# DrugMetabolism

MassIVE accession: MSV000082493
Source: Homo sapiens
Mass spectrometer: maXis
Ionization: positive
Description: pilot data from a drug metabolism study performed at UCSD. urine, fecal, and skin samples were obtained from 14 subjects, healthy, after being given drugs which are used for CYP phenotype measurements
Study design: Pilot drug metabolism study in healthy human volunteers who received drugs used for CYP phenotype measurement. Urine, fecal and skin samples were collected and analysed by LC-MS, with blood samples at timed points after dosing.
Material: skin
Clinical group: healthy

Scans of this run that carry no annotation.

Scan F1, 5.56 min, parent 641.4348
117.0866 2
157.1174 2
215.1432 3
244.1648 2
273.1803 3
325.2008 3
337.1013 3
465.3859 2
503.3100 2
638.4991 2
639.3833 4
639.4473 6
639.5142 3
641.4348 100

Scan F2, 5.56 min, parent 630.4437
81.0259 39
115.0690 27
117.0873 50
157.1011 20
175.1287 43
185.1173 30
186.1226 100
215.1435 60
233.1757 41
244.1654 41
273.1880 28
302.2069 20
447.2957 31
627.4441 21

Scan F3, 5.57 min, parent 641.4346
89.0530 2
175.1303 4
177.1145 2
215.1396 3
311.2925 2
325.1985 7
337.1078 6
638.3687 3
638.4587 2
639.3771 4
639.4272 4
639.4613 4
639.5163 3
641.4354 100

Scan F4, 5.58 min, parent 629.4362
81.0255 44
115.0715 81
117.0883 46
157.0993 28
185.1134 98
186.1222 100
214.1358 60
215.1448 76
233.1726 43
244.1647 29
273.1815 36
329.1960 29
627.4041 93
627.9032 34

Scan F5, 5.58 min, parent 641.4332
81.0269 4
155.1043 3
214.1328 3
311.2925 7
325.1995 18
337.1035 8
447.2929 4
638.3557 3
638.4443 3
639.3949 4
639.4417 8
639.5105 6
639.8784 4
641.4352 100

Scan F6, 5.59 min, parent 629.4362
81.0254 12
115.0725 58
117.0844 21
156.0916 22
175.1324 16
185.1158 59
186.1215 32
206.1438 14
214.1362 44
215.1416 14
243.1549 15
505.3324 12
627.4029 100
627.9016 68

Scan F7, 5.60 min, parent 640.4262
151.1137 3
321.2395 3
325.1950 8
326.1956 4
337.1037 18
455.3473 3
465.3385 3
503.3130 3
637.4229 4
637.4666 3
638.3856 3
638.4386 7
638.5193 5
640.4252 100

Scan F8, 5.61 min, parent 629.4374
81.0258 16
115.0714 23
117.0885 16
173.1161 13
185.1136 33
214.1367 38
244.1644 11
272.1789 13
387.2330 13
626.4152 41
626.9145 42
627.3207 10
627.3997 100
627.9005 69

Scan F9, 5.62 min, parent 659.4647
81.0253 29
117.0868 89
157.0999 42
186.1225 77
215.1419 40
233.1725 37
244.1661 46
337.1064 33
447.2912 23
656.4559 32
656.9445 25
657.4376 71
657.4891 100
659.4570 45

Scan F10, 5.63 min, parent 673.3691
407.2043 5
670.4511 100
670.9568 69
671.0902 6
671.4636 36
673.3671 61

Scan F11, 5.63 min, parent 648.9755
108.0837 23
115.0732 17
117.0870 39
166.1263 10
175.1336 29
233.1750 17
278.9889 18
337.1050 100
338.1104 30
645.4861 11
646.3862 10
646.5058 10
647.4116 17
647.4474 13

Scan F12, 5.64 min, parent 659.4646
81.0260 41
117.0865 100
175.1284 51
186.1236 100
215.1451 45
233.1732 35
244.1629 39
273.1858 28
621.4093 21
656.4415 20
656.5297 22
657.4510 35
657.5067 25
659.4693 36

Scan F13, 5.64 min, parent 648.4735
87.0392 8
108.0816 28
117.0875 47
137.1024 22
166.1253 22
175.1303 28
195.1469 16
204.1524 26
233.1742 25
278.9897 11
337.1042 100
338.1112 16
645.4366 12
645.4771 21

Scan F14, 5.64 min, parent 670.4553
118.0913 3
186.1194 2
302.2098 2
365.1368 4
389.2457 2
429.0805 2
667.4603 8
667.5089 17
667.7874 3
667.8951 2
668.3899 2
668.4842 7
668.5186 12
670.4534 100

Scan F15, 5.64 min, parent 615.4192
81.0283 51
87.0370 39
200.1200 79
229.1443 38
239.1452 25
299.2619 25
371.2311 25
473.2794 24
599.4286 25
612.4103 74
612.5134 49
612.9114 65
613.4417 100
613.4956 38

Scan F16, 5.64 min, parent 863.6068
133.0813 3
275.2556 2
395.3708 2
425.3595 3
679.3914 3
825.7209 3
859.4493 3
859.6021 5
860.0413 4
860.5569 4
860.6591 2
861.4976 3
861.6052 13
863.6010 100

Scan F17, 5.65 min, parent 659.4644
81.0251 22
99.0764 18
117.0872 68
157.1002 38
175.1312 75
186.1223 100
215.1446 73
233.1740 28
244.1652 59
273.1853 42
302.2054 16
505.3337 22
657.4860 16
659.4552 20

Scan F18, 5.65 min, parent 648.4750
87.0389 24
108.0816 43
115.0725 14
117.0869 84
137.1037 64
157.1206 14
166.1249 22
175.1316 81
204.1560 18
233.1730 26
262.1945 13
337.1042 100
338.1100 14
645.4755 25

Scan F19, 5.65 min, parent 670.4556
186.1188 2
244.1660 2
273.1854 2
365.1352 2
659.9681 1
666.4827 2
667.4015 2
667.4564 6
667.5077 7
667.7833 2
667.9100 2
668.4965 3
668.5245 4
670.4553 100

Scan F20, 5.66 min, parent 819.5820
108.0889 2
117.0862 2
133.0831 2
169.0249 2
333.3097 2
509.3972 2
815.5596 3
815.6209 2
816.4846 2
816.5435 2
816.5897 3
817.4718 2
817.5667 11
819.5765 100

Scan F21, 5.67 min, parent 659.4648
81.0261 32
99.0767 25
117.0870 72
157.1029 23
175.1309 49
186.1239 100
215.1445 79
233.1756 40
244.1642 69
273.1879 24
302.2076 22
447.2952 22
505.3355 35
657.4809 30

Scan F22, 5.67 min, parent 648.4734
99.0759 25
108.0816 66
115.0717 20
117.0871 83
137.1045 66
166.1257 24
175.1308 100
195.1490 16
204.1534 55
233.1734 75
262.1951 28
291.2157 29
337.1049 72
645.4832 15

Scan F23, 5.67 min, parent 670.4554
175.1306 1
197.0107 2
214.1378 1
215.1477 1
244.1680 1
365.1469 1
389.2525 2
512.4274 1
667.4258 2
667.5063 4
667.9857 2
668.4634 2
668.5098 3
670.4562 100

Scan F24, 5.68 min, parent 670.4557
206.1414 1
215.1407 2
365.1373 2
659.9667 1
666.4374 1
666.9747 1
667.3948 2
667.4534 7
667.9805 2
668.0999 1
668.3992 2
668.4678 2
668.5113 3
670.4551 100

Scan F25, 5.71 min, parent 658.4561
115.0715 92
117.0867 59
156.0934 54
185.1146 100
186.1221 58
214.1356 59
215.1443 51
243.1572 69
244.1662 34
447.2910 41
505.3338 38
655.4271 83
655.4659 42
655.9347 66

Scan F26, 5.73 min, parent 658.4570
115.0717 26
116.0724 10
117.0880 16
156.0926 12
157.1212 10
185.1153 55
186.1253 14
214.1351 17
215.1430 15
272.1785 12
655.4312 100
655.9297 58
656.4373 25
656.9385 11

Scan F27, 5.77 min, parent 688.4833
117.0869 92
157.1005 27
175.1314 35
186.1228 100
215.1439 87
233.1768 35
244.1654 71
273.1873 62
389.2503 26
447.3014 24
505.3364 24
563.3776 21
621.4227 32
679.4647 21

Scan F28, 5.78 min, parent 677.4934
99.0771 24
108.0812 46
117.0867 81
137.1037 45
157.1186 18
166.1251 22
175.1300 100
204.1524 42
233.1737 81
262.1955 23
291.2167 33
365.1369 41
674.4069 32
674.9073 23

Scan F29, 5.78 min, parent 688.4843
117.0869 77
157.1013 43
175.1312 64
186.1230 100
215.1462 94
233.1751 47
244.1657 77
273.1896 68
302.2083 39
389.2505 48
447.2968 44
505.3336 35
686.4523 93
686.9529 68

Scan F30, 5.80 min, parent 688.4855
117.0875 38
157.1008 27
175.1299 25
185.1151 18
186.1227 58
215.1439 43
233.1732 19
244.1647 33
273.1867 29
447.2952 27
505.3344 17
621.4158 17
686.4510 100
686.9509 78

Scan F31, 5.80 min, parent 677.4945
99.0761 21
108.0814 67
115.0715 30
117.0875 74
137.1045 56
157.1205 21
166.1259 36
175.1310 100
204.1532 50
233.1739 79
262.1953 32
291.2179 36
365.1356 52
674.4084 26

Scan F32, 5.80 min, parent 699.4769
117.0879 1
133.0830 1
175.1295 1
186.1239 2
215.1413 2
244.1596 2
302.2083 2
696.4211 7
696.5125 1
696.9244 5
697.0000 2
697.4487 3
697.4963 3
699.4752 100

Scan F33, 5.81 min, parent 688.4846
117.0870 42
157.0999 26
175.1302 33
185.1139 29
186.1218 60
215.1430 48
233.1747 21
244.1657 37
273.1877 29
302.2087 22
447.2950 20
505.3373 19
686.4503 100
686.9514 79

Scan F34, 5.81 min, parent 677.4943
87.0381 19
99.0765 22
108.0813 46
115.0712 32
117.0872 70
137.1033 48
166.1260 32
175.1308 100
204.1516 24
233.1736 84
262.1956 19
291.2156 24
337.1053 20
365.1369 51

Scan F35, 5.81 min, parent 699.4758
117.0863 2
175.1290 2
244.1625 1
387.2335 1
389.2506 1
416.2744 1
696.4155 3
696.4828 2
696.5197 2
696.9267 3
697.0032 3
697.0854 1
697.5026 6
699.4767 100

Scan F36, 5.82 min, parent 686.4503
115.0713 49
117.0869 85
157.0999 58
175.1299 54
185.1147 78
186.1223 100
214.1359 38
215.1439 99
244.1661 56
273.1876 62
302.2081 40
447.2965 44
505.3338 37
686.4501 88

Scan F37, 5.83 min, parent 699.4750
175.1316 2
186.1235 1
215.1430 2
337.1077 1
418.2925 1
563.3757 1
696.4330 7
696.5059 2
696.9230 4
697.0040 3
697.4194 2
697.4994 3
697.9578 2
699.4765 100

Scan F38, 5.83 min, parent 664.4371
87.0360 4
117.0870 8
166.0871 3
233.1742 4
323.0880 10
357.2661 4
401.2870 14
463.2485 3
661.4545 4
661.5081 4
661.9556 7
662.4392 20
662.5230 4
664.4370 100

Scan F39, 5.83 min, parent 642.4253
101.0538 4
108.0820 3
117.0869 5
133.0833 3
166.0859 3
175.1310 6
177.1105 4
221.1337 5
325.2011 3
631.4420 4
639.4352 4
639.9482 4
640.4426 8
642.4219 100

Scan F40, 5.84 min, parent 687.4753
115.0714 36
117.0861 35
175.1300 42
185.1140 72
186.1237 58
214.1358 45
215.1442 58
243.1590 36
302.2053 31
387.2356 31
684.4534 100
684.9543 91
685.4622 49
687.4830 60

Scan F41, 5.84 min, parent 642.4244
101.0565 10
108.0815 10
117.0863 8
175.1288 8
221.1397 5
325.1963 12
326.2061 5
337.1055 13
338.1093 4
639.3795 4
639.4754 4
639.9484 7
640.4451 8
642.4252 100

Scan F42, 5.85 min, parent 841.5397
323.0829 2
367.1235 1
411.1386 1
445.3175 3
455.1693 2
471.3317 2
489.3400 4
533.3672 5
820.5609 1
821.5564 1
838.5165 1
838.5778 1
839.5759 3
841.5398 100

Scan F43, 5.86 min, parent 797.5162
184.0712 3
367.1068 2
401.2865 1
411.1420 2
445.3135 3
446.3088 1
489.3436 7
507.2592 1
533.3735 1
551.3011 2
793.5236 1
795.4827 2
795.5398 2
797.5141 100

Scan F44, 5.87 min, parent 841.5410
367.1143 3
383.2678 1
411.1375 2
427.3083 1
445.3139 1
463.2440 1
489.3413 4
529.2835 2
533.3669 4
551.3024 2
595.3297 1
838.5865 2
839.5916 2
841.5416 100

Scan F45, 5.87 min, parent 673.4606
87.0388 62
99.0750 37
108.0830 33
115.0726 61
117.0864 54
175.1338 59
200.1240 100
203.1332 60
229.1400 93
258.1621 45
417.2444 46
670.4396 42
671.4945 92
671.8649 36

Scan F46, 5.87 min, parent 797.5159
184.0703 1
367.1136 2
383.2847 1
401.2853 1
411.1407 3
427.3109 1
445.3161 4
489.3415 5
490.3372 2
776.5527 1
793.5425 1
795.4753 1
795.5403 5
797.5145 100

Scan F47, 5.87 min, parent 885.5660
323.0864 2
357.2560 2
367.1034 1
411.1415 1
439.3572 2
445.3138 1
455.1670 1
489.3343 2
533.3703 4
534.3673 2
864.5869 2
881.6008 1
883.5950 2
885.5685 100

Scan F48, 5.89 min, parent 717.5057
117.0866 100
157.1184 30
175.1312 37
186.1214 87
215.1451 76
233.1740 31
244.1666 96
273.1848 37
331.2079 30
447.2875 39
505.3344 52
677.4259 30
679.4623 53
715.5159 41

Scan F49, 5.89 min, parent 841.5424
323.0836 1
367.1182 3
411.1435 1
445.3136 2
455.1672 1
489.3397 6
529.2828 2
533.3663 3
551.2977 1
577.3954 1
820.5529 1
820.5829 2
839.5784 3
841.5405 100

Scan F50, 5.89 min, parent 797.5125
367.1129 2
383.2720 2
411.1373 2
427.3035 2
445.3137 6
446.3161 1
489.3357 4
490.3428 2
533.3663 1
569.3121 1
794.5721 2
795.5515 2
795.6025 1
797.5136 100

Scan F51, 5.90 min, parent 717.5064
99.0773 32
117.0870 100
157.1017 51
157.1188 30
175.1310 69
186.1220 86
215.1438 57
233.1712 30
244.1656 61
273.1867 64
302.2043 45
447.2942 70
505.3303 31
563.3762 42

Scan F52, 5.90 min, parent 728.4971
117.0867 1
244.1670 1
273.1881 1
331.2091 1
337.1049 13
338.1091 2
360.2513 2
724.9713 3
725.3984 1
725.4675 3
725.5112 3
726.0188 4
726.5231 2
728.4961 100

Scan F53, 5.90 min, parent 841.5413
323.0829 1
357.2600 1
367.1076 2
401.2809 2
411.1388 2
427.3045 2
445.3180 2
446.3192 2
489.3356 5
533.3652 5
820.5637 2
839.5639 2
839.6200 1
841.5403 100

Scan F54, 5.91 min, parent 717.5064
99.0760 27
117.0877 64
157.1039 32
157.1170 28
175.1301 51
186.1221 100
215.1438 64
233.1738 41
244.1644 60
273.1869 65
302.2086 36
389.2520 27
447.2944 53
505.3367 32

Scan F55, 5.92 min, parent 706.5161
99.0756 27
108.0821 57
115.0706 31
117.0867 90
137.1030 43
157.1208 30
166.1258 39
175.1309 100
195.1461 24
204.1520 56
233.1742 77
262.1957 29
291.2168 46
365.1415 26

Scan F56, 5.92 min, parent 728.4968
175.1316 2
186.1210 1
273.1836 1
337.1077 3
389.2534 2
447.2892 1
563.3681 1
724.4741 1
724.9670 3
725.4690 3
725.5193 1
726.0161 3
726.5133 2
728.4964 100

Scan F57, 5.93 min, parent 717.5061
117.0859 65
175.1319 47
185.1144 31
186.1219 100
215.1436 74
233.1734 31
244.1644 71
273.1879 51
302.2087 35
389.2500 42
447.2911 52
505.3351 31
563.3785 40
679.4603 29

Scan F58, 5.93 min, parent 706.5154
87.0393 22
99.0754 21
108.0817 66
115.0713 28
117.0867 77
137.1033 54
157.1202 22
166.1255 45
175.1312 100
204.1522 44
233.1732 78
262.1944 32
291.2156 36
365.1382 19

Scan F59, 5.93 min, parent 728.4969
157.0968 1
175.1307 1
186.1214 1
244.1648 2
389.2568 1
447.2939 1
563.3735 1
724.4680 1
724.9621 2
725.4445 2
725.9753 1
726.0215 3
726.5276 2
728.4976 100

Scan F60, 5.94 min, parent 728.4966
117.0860 1
186.1218 1
215.1469 1
244.1641 1
302.2082 1
389.2463 1
447.2975 2
505.3370 1
724.9665 1
725.4593 1
725.5214 1
726.0228 2
726.5175 3
728.4982 100

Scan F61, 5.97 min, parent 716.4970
157.1005 16
175.1301 16
186.1221 32
215.1464 26
233.1730 17
244.1668 21
273.1882 27
389.2510 16
447.2931 18
505.3345 17
679.4596 16
713.4761 100
713.9744 69
714.4763 53

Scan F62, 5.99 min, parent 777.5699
85.0973 1
117.0870 2
177.1132 1
186.1224 1
215.1434 1
273.2404 1
525.3541 1
603.3996 1
635.3820 1
773.5780 2
774.5535 1
775.4740 5
775.5316 13
777.5685 100

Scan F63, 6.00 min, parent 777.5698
89.0543 2
117.0882 1
133.0856 2
185.1877 1
186.1206 2
459.2761 1
467.3124 1
505.3302 1
525.8510 1
773.6155 2
774.5355 1
775.4857 10
775.5353 25
777.5674 100

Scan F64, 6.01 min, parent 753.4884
279.0575 1
323.0854 2
357.2626 1
367.1071 1
401.2853 4
402.2932 2
445.3170 3
447.3180 1
481.2466 1
750.4243 1
750.4828 1
751.5068 1
751.5635 1
753.4879 100

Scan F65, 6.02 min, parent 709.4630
175.1325 1
279.0564 1
291.2155 1
323.0882 4
357.2613 2
365.1373 6
366.1412 1
367.1151 2
401.2874 5
437.2313 1
445.3127 2
706.4875 1
707.4962 4
709.4626 100

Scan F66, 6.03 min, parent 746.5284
99.0751 52
117.0876 70
175.1297 49
186.1226 100
215.1432 93
233.1770 61
244.1661 91
273.1877 81
302.2050 47
331.2273 48
447.2917 46
505.3311 49
563.3768 50
621.4233 69

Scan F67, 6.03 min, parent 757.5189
117.0850 4
186.1244 2
323.0829 3
357.2607 2
401.2883 4
445.2208 2
445.3178 5
446.3148 2
489.3448 2
753.4879 29
754.4916 52
755.0439 3
755.4954 17
757.5157 100

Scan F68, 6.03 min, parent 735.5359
87.0381 8
108.0823 24
117.0875 37
137.1031 26
157.1194 14
166.1246 9
175.1309 35
204.1547 17
233.1735 38
262.1956 20
291.2169 15
425.3106 9
732.5001 12
733.5458 100

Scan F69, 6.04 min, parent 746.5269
117.0866 100
157.1004 34
175.1307 69
186.1215 98
215.1430 87
233.1743 55
244.1645 92
273.1859 68
302.2053 40
389.2498 70
447.2951 58
505.3351 56
563.3788 60
621.4194 40

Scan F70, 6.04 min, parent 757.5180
117.0888 1
137.1059 1
175.1311 2
273.1877 2
323.0868 2
401.2853 2
445.3165 1
753.4901 14
754.4915 27
755.0430 3
755.4926 8
755.5329 6
755.5992 2
757.5164 100

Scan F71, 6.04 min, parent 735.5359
99.0750 16
101.0924 16
108.0818 56
115.0703 22
117.0867 100
137.1033 63
157.1176 24
166.1254 69
175.1307 90
204.1539 42
233.1733 79
262.1982 33
291.2176 37
733.5421 39

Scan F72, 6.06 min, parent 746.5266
117.0869 47
157.1013 32
175.1314 56
186.1209 100
215.1448 71
233.1745 38
244.1653 62
273.1864 64
302.2065 36
389.2512 32
447.2936 51
505.3335 42
563.3766 45
679.4590 34

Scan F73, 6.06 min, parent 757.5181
117.0862 2
157.1004 1
175.1315 1
357.2564 1
367.1178 1
401.2898 2
447.2968 1
505.3327 1
753.4897 11
754.4915 17
755.0416 4
755.5037 7
755.5890 2
757.5175 100

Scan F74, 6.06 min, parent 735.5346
99.0757 25
108.0816 56
115.0712 40
117.0866 85
137.1028 61
157.1209 26
166.1252 58
175.1319 87
195.1474 25
204.1523 50
233.1740 100
262.1951 26
291.2166 54
320.2369 23

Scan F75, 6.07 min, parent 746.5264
99.0752 33
117.0868 56
157.1009 28
175.1313 59
185.1135 27
186.1215 100
215.1433 76
233.1741 29
244.1652 78
273.1864 56
302.2076 41
447.2938 37
505.3342 35
621.4182 30

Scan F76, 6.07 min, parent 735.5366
99.0751 32
101.0919 17
108.0823 42
115.0722 35
117.0875 68
137.1034 44
157.1186 27
166.1267 40
175.1305 90
195.1478 28
204.1531 46
233.1737 100
262.1949 32
291.2162 32

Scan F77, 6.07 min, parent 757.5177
117.0881 1
157.1180 1
175.1312 1
186.1215 1
215.1456 1
244.1652 2
273.1852 1
401.2874 2
563.3674 1
753.4891 10
754.4908 13
755.0346 4
755.4966 6
757.5176 100

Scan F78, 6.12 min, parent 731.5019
87.0377 37
99.0753 33
108.0817 100
115.0720 29
117.0869 78
137.1037 32
157.1214 25
175.1310 70
200.1201 48
204.1519 66
229.1409 46
233.1737 50
262.1952 40
731.5046 71

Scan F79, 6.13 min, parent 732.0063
87.0394 67
101.0911 33
108.0814 87
115.0704 41
117.0870 44
137.1052 56
157.1202 34
175.1293 100
200.1175 41
229.1432 50
233.1729 83
262.1970 29
475.2888 31
648.4762 27

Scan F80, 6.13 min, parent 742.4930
115.0698 8
117.0857 10
175.1311 12
186.1226 13
215.1433 11
233.1749 11
244.1671 12
273.1839 15
302.2042 9
389.2643 9
447.2918 12
739.5693 15
740.5661 10
742.4955 100

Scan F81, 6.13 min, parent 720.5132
87.0387 100
101.0910 21
108.0818 32
115.0701 26
117.0867 52
137.1050 61
166.1246 41
175.1297 94
233.1716 84
262.1951 29
717.5350 45
718.4778 22
718.5499 29
718.9287 23

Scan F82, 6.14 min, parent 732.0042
87.0380 54
99.0742 39
101.0933 35
108.0815 46
115.0695 35
117.0876 65
175.1299 86
200.1190 66
229.1413 96
233.1722 100
258.1605 36
262.1959 33
648.4779 37
729.5125 33

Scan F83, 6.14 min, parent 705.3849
323.0891 4
357.2610 6
365.1378 23
366.1420 4
367.1384 4
401.2864 7
445.3088 4
585.4441 4
626.5116 4
687.4824 10
688.4847 4
702.5189 4
703.5330 4
705.3815 100

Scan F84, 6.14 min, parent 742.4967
175.1283 5
185.1168 9
215.1468 6
233.1715 7
244.1674 9
245.1764 5
360.2529 9
505.3340 8
647.4724 6
739.5219 6
739.5692 13
740.5138 7
740.5768 10
742.4940 100

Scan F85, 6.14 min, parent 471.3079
85.0974 7
133.0797 6
147.1250 6
285.1801 5
311.9835 6
336.7999 6
349.1833 5
355.0795 6
362.9894 6
381.8282 7
429.3313 7
468.3788 6
469.3790 18
471.3125 100

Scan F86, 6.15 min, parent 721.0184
87.0361 47
99.0783 60
115.0720 44
117.0840 83
135.0893 60
137.1018 60
166.1246 52
175.1339 100
262.1947 44
581.4581 44
717.4934 42
717.5493 71
718.5515 44
719.4970 78

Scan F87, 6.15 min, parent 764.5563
87.0391 19
99.0753 18
101.0921 29
108.0821 40
117.0875 100
137.1030 35
157.1188 21
166.1252 33
175.1304 92
195.1475 17
204.1555 30
233.1723 61
262.1956 23
291.2191 16

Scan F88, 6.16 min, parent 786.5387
117.0858 3
185.1129 3
365.1329 7
411.3555 3
570.5277 3
691.5042 5
783.5383 19
783.5857 9
783.8760 12
784.0567 5
784.2076 12
784.5527 8
784.8650 6
786.5375 100

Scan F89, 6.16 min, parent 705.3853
195.1463 3
339.2486 3
357.2588 9
365.1362 36
366.1486 5
367.1348 3
401.2847 8
419.2168 4
585.4402 3
625.4910 4
626.4910 3
687.4783 4
703.5215 5
705.3820 100

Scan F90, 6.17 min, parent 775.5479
117.0867 61
157.1002 27
175.1313 76
186.1227 66
215.1450 100
233.1757 33
244.1646 80
273.1847 92
302.2079 75
331.2271 36
447.2940 31
505.3369 32
563.3779 38
621.4186 38

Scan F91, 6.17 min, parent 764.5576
101.0929 20
108.0817 38
115.0700 22
117.0875 61
137.1030 43
157.1201 16
166.1247 32
175.1306 100
195.1471 25
204.1512 20
233.1736 58
262.1993 50
291.2162 32
349.2593 20
